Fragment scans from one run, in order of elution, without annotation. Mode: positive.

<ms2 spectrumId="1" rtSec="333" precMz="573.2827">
<mz>149.1317 301.1526 397.2440 413.2357 415.2521 416.2501 433.2624 495.2068 513.2179 514.2319</mz>
<intensity>15 8 36 9 62 12 34 100 69 10</intensity>
</ms2>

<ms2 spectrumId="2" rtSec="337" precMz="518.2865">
<mz>395.2292 413.2363 414.2412 431.2466 432.2507 449.2572 450.2583 467.2670 468.2699 495.2677</mz>
<intensity>22 63 21 100 34 90 24 70 18 15</intensity>
</ms2>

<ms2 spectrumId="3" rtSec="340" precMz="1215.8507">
<mz>821.5232 822.5270 823.5385 824.5433 825.5446 826.5520 1215.8339</mz>
<intensity>30 17 100 48 17 5 11</intensity>
</ms2>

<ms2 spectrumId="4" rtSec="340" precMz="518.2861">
<mz>395.2252 413.2376 414.2375 431.2473 432.2498 449.2570 450.2588 467.2670 468.2730 495.2634</mz>
<intensity>16 54 21 100 25 81 18 63 18 14</intensity>
</ms2>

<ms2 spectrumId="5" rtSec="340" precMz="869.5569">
<mz>413.2600 415.2810 437.2632 473.2395 479.2374 821.5242 822.5249 823.5400 824.5380 825.5533</mz>
<intensity>5 14 10 9 5 20 15 100 56 16</intensity>
</ms2>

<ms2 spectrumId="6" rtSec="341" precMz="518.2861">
<mz>413.2354 414.2400 431.2473 432.2509 447.2375 449.2574 450.2586 465.2550 467.2680 468.2712</mz>
<intensity>61 22 83 19 21 100 29 28 54 25</intensity>
</ms2>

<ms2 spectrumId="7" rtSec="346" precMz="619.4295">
<mz>393.9690 413.9777 437.3415 455.3498 455.9856 456.3560 475.9949 477.9920 540.0054 558.0164</mz>
<intensity>16 11 26 27 16 12 17 32 100 27</intensity>
</ms2>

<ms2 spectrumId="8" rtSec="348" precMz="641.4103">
<mz>156.9458 195.9567 381.1186 437.1965 602.0211 605.2178 639.2415 641.4041</mz>
<intensity>4 4 3 7 5 4 5 100</intensity>
</ms2>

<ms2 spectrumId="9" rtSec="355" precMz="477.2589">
<mz>395.2227 413.2334 414.2418 431.2456 432.2519 433.2531 449.2573 450.2604 467.2634 468.2645</mz>
<intensity>10 31 5 75 14 8 100 40 8 5</intensity>
</ms2>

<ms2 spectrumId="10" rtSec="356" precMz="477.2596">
<mz>395.2257 396.2341 413.2345 414.2415 431.2472 432.2501 449.2592 450.2606 451.2702 467.2656</mz>
<intensity>10 6 14 6 87 20 100 40 8 17</intensity>
</ms2>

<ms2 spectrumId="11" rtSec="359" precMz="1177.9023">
<mz>357.2790 358.2823 375.2896 376.2930 393.2999 767.5827 768.5867 785.5938 786.5968 787.6002</mz>
<intensity>85 21 42 11 8 13 6 100 57 17</intensity>
</ms2>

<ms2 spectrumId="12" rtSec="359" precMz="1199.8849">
<mz>415.2824 416.2859 433.2929 608.4197 807.5754 808.5789 809.5828</mz>
<intensity>68 18 10 4 100 51 14</intensity>
</ms2>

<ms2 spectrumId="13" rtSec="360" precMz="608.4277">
<mz>339.2669 357.2792 358.2817 403.2680 412.2729 412.7752 421.2778 431.2470 449.2570 608.4197</mz>
<intensity>6 100 27 6 10 5 6 5 9 12</intensity>
</ms2>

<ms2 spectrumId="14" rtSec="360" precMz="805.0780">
<mz>357.2797 415.2820 416.2855 433.2928 608.4192 608.9215 609.4223</mz>
<intensity>4 100 21 14 27 20 9</intensity>
</ms2>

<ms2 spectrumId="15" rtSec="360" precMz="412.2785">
<mz>135.1162 201.1637 215.1794 221.1525 275.1985 339.2667 357.2785 358.2821 359.2855 395.2240</mz>
<intensity>6 6 7 6 7 6 100 29 6 6</intensity>
</ms2>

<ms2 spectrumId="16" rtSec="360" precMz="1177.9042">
<mz>357.2791 358.2824 375.2897 376.2930 393.2999 767.5837 768.5867 785.5948 786.5976 787.6012</mz>
<intensity>70 26 48 13 9 16 8 100 75 22</intensity>
</ms2>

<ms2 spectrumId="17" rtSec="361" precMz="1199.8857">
<mz>415.2826 416.2860 433.2932 608.4205 807.5762 808.5792 809.5823</mz>
<intensity>77 20 11 4 100 52 14</intensity>
</ms2>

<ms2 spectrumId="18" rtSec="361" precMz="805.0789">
<mz>357.2794 415.2825 416.2863 433.2929 608.4199 608.9219 609.4234</mz>
<intensity>4 100 21 16 27 20 9</intensity>
</ms2>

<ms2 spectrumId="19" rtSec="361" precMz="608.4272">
<mz>339.2672 357.2791 358.2822 403.2696 412.2742 421.2773 449.2581 467.2672 599.4156 608.4201</mz>
<intensity>5 100 26 4 10 6 8 4 4 17</intensity>
</ms2>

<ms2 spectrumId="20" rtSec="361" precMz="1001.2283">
<mz>608.4202 608.9223 609.4232 609.9255 610.4244 804.5668 805.0671 805.5699</mz>
<intensity>100 74 34 10 4 14 14 8</intensity>
</ms2>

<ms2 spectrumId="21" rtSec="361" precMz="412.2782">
<mz>135.1165 161.1322 195.1370 215.1794 247.1693 261.1853 275.1993 357.2791 358.2829 395.2278</mz>
<intensity>6 6 6 6 8 6 6 100 23 7</intensity>
</ms2>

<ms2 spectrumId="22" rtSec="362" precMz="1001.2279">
<mz>608.4202 608.9215 609.4236 609.9230 804.5673 805.0679 805.5717</mz>
<intensity>100 78 33 12 14 15 7</intensity>
</ms2>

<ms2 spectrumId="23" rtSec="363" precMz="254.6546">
<mz>81.0698 95.0846 107.0852 109.1008 121.1006 170.0767 177.0853 178.0957 197.1004 225.1317</mz>
<intensity>32 33 25 36 22 29 28 21 30 100</intensity>
</ms2>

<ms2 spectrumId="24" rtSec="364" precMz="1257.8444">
<mz>473.2424 473.3221 474.2429 475.2387 476.2440 829.5535 865.5320 866.5380 867.5324 868.5297</mz>
<intensity>100 11 26 29 6 6 42 21 17 5</intensity>
</ms2>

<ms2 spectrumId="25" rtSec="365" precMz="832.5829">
<mz>299.2578 300.2606 357.2804 358.2826 383.3295 422.2635 437.2578 438.2621 440.2784 441.2786</mz>
<intensity>49 18 74 34 50 23 51 21 100 38</intensity>
</ms2>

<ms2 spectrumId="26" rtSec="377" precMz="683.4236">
<mz>638.2367 683.4137</mz>
<intensity>7 100</intensity>
</ms2>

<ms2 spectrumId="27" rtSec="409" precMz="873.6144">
<mz>415.2510 433.2599 451.2762 469.2766 791.5485 792.5579 809.5601 810.5667 827.5727 828.5732</mz>
<intensity>20 53 61 12 71 32 100 68 62 33</intensity>
</ms2>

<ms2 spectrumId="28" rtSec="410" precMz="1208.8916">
<mz>791.5511 809.5595 810.5626 827.5732 828.5739 1167.8472 1168.8571 1185.8569 1186.8550 1187.8763</mz>
<intensity>27 83 38 54 37 32 18 100 60 24</intensity>
</ms2>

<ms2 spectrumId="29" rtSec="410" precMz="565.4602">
<mz>149.1321 163.1453 195.1391 205.1581 217.1952 223.1702 323.2756 341.2841 359.2943 360.2975</mz>
<intensity>17 11 7 6 6 6 9 14 100 27</intensity>
</ms2>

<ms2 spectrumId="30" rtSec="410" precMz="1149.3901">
<mz>357.2686 359.2936 360.2968 399.2778 736.5548 737.0513 737.5568 745.5595 746.0502 925.2107</mz>
<intensity>8 100 19 9 26 27 11 10 8 9</intensity>
</ms2>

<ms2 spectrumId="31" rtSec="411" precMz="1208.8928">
<mz>791.5504 809.5608 810.5654 827.5670 828.5757 1167.8459 1168.8501 1185.8571 1186.8513 1187.8616</mz>
<intensity>43 100 55 55 28 30 22 90 61 25</intensity>
</ms2>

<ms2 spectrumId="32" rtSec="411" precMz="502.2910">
<mz>243.0959 397.2410 398.2471 415.2527 416.2523 433.2591 434.2691 451.2763 452.2736 499.3385</mz>
<intensity>6 37 18 72 23 100 30 33 8 7</intensity>
</ms2>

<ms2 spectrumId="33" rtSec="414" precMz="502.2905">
<mz>415.2550 416.2579 433.2607 434.2675 451.2726 452.2780 461.2551 479.2679 499.3415 499.3730</mz>
<intensity>20 12 46 11 100 31 5 17 6 5</intensity>
</ms2>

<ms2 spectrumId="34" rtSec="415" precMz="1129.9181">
<mz>341.2842 359.2947 360.2980 735.5913 753.6042 754.6078</mz>
<intensity>7 100 28 6 11 6</intensity>
</ms2>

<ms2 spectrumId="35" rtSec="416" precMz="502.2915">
<mz>397.2428 398.2431 415.2501 416.2581 433.2621 434.2669 435.2683 451.2741 452.2758 453.2755</mz>
<intensity>33 8 50 11 76 22 5 100 27 4</intensity>
</ms2>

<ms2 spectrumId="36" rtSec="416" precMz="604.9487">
<mz>83.0858 109.1007 249.1841 341.2832 357.2785 359.2945 360.2977 415.2520 433.2635 451.2737</mz>
<intensity>6 6 7 9 14 100 26 15 18 6</intensity>
</ms2>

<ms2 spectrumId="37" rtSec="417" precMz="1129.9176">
<mz>341.2841 359.2949 360.2982 361.3014 735.5936 753.6038 754.6068</mz>
<intensity>11 100 34 4 7 12 6</intensity>
</ms2>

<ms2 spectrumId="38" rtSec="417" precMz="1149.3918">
<mz>399.2876 400.2909 587.4368 587.9385 772.5776 773.0791 773.5797 774.0825 775.5846 776.5885</mz>
<intensity>97 19 29 25 100 100 52 22 56 23</intensity>
</ms2>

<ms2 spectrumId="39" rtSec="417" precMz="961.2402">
<mz>359.2952 399.2866 400.2901 587.4368 587.9377 736.5588 737.0588 772.5779 773.0790 773.5798</mz>
<intensity>41 100 22 61 54 19 16 34 35 20</intensity>
</ms2>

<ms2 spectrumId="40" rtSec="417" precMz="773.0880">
<mz>359.2949 399.2874 400.2904 755.5298</mz>
<intensity>17 100 22 5</intensity>
</ms2>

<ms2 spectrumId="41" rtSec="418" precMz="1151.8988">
<mz>399.2871 400.2908 587.4373 587.9377 772.5773 773.0783 773.5796 774.0825 775.5865 776.5886</mz>
<intensity>100 27 25 22 91 97 52 19 48 25</intensity>
</ms2>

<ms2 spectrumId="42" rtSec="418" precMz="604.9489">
<mz>149.1317 163.1485 177.1644 249.1851 357.2793 359.2945 360.2978 415.2520 433.2614 451.2744</mz>
<intensity>8 6 9 7 14 100 22 14 16 6</intensity>
</ms2>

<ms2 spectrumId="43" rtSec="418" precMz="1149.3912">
<mz>399.2871 400.2904 587.4362 587.9363 772.5772 773.0786 773.5796 774.0811 775.5848 776.5875</mz>
<intensity>99 25 24 17 92 100 52 23 45 21</intensity>
</ms2>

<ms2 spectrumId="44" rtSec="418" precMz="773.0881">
<mz>359.2943 360.2985 399.2870 400.2901 755.5264</mz>
<intensity>18 5 100 20 5</intensity>
</ms2>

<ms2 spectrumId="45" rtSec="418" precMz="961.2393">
<mz>359.2948 399.2870 557.4108 587.4389 587.9376 736.5569 737.0604 772.5755 773.0780 773.5784</mz>
<intensity>56 100 22 56 45 26 25 50 48 25</intensity>
</ms2>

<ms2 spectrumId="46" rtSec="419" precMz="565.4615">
<mz>135.1168 149.1317 163.1467 195.1373 209.1540 249.1821 323.2716 341.2831 359.2951 360.2988</mz>
<intensity>5 11 6 9 5 6 8 16 100 26</intensity>
</ms2>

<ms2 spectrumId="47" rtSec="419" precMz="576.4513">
<mz>177.1640 209.1504 249.1840 341.2881 359.2932 360.3004 381.2747 382.2796 399.2861 400.2898</mz>
<intensity>12 8 8 18 66 16 18 13 100 29</intensity>
</ms2>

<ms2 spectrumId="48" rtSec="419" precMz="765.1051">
<mz>149.1317 177.1623 341.2854 359.2946 360.2967 379.2273 381.2772 382.2805 399.2872 400.2894</mz>
<intensity>7 7 13 100 21 7 18 7 95 21</intensity>
</ms2>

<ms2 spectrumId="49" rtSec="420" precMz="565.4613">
<mz>149.1335 191.1779 195.1397 209.1555 263.2017 277.2184 323.2728 341.2827 359.2951 360.2986</mz>
<intensity>15 5 8 6 7 5 10 26 100 33</intensity>
</ms2>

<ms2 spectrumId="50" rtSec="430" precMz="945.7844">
<mz>345.2378 346.2410 640.4914 641.4930 642.4947 643.4836</mz>
<intensity>100 20 14 17 5 6</intensity>
</ms2>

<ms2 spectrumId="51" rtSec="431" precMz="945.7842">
<mz>345.2375 346.2400 639.4858 640.4899 641.4913 642.4913 643.4820 644.4837</mz>
<intensity>100 19 6 21 27 9 10 4</intensity>
</ms2>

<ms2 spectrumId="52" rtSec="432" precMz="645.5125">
<mz>345.2380 346.2713 347.2751</mz>
<intensity>18 100 20</intensity>
</ms2>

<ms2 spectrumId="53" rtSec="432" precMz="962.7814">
<mz>345.2369 639.4850 640.4893 661.4680 662.5039 663.5063 664.5089 667.4886</mz>
<intensity>7 24 10 25 100 42 10 6</intensity>
</ms2>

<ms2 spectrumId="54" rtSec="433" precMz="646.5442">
<mz>324.2903 345.2382 346.2716 347.2746</mz>
<intensity>4 28 100 23</intensity>
</ms2>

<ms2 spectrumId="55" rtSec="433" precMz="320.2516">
<mz>67.0535 81.0691 93.0693 95.0853 97.1014 109.1017 121.1003 161.1322 306.2800 307.2654</mz>
<intensity>22 43 34 100 24 29 44 22 53 29</intensity>
</ms2>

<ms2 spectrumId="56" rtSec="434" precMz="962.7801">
<mz>345.2395 639.4882 640.4951 661.4683 662.5025 663.5052 664.4967 667.4890</mz>
<intensity>5 25 8 33 100 28 6 9</intensity>
</ms2>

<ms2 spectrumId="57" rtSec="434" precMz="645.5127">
<mz>324.2880 345.2373 346.2714 347.2743</mz>
<intensity>5 40 100 23</intensity>
</ms2>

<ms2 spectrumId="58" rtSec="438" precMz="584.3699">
<mz>129.0536 543.3403 544.3243 559.3303 561.3458 562.3510 563.3503 579.3593 580.3656 581.3671</mz>
<intensity>5 16 8 8 100 35 8 52 14 5</intensity>
</ms2>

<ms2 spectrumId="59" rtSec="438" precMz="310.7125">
<mz>95.0841 97.9898 107.0850 121.0998 189.1678 222.1533 231.1568 232.1616 240.1638 249.1685</mz>
<intensity>10 21 11 10 10 10 41 10 100 30</intensity>
</ms2>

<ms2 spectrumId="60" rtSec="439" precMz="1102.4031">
<mz>479.3397 481.3694 482.3716 644.0121 645.0139</mz>
<intensity>7 25 7 100 18</intensity>
</ms2>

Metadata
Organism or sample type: Homo sapiens
MS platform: maXis
Preparation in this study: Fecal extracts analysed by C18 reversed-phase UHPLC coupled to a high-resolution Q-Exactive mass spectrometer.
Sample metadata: clinical group: Crohn's disease; material: feces
Data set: IBD Severity Part 2 Human Samples
Keywords: Human, IBD, Fecal, Serum
MassIVE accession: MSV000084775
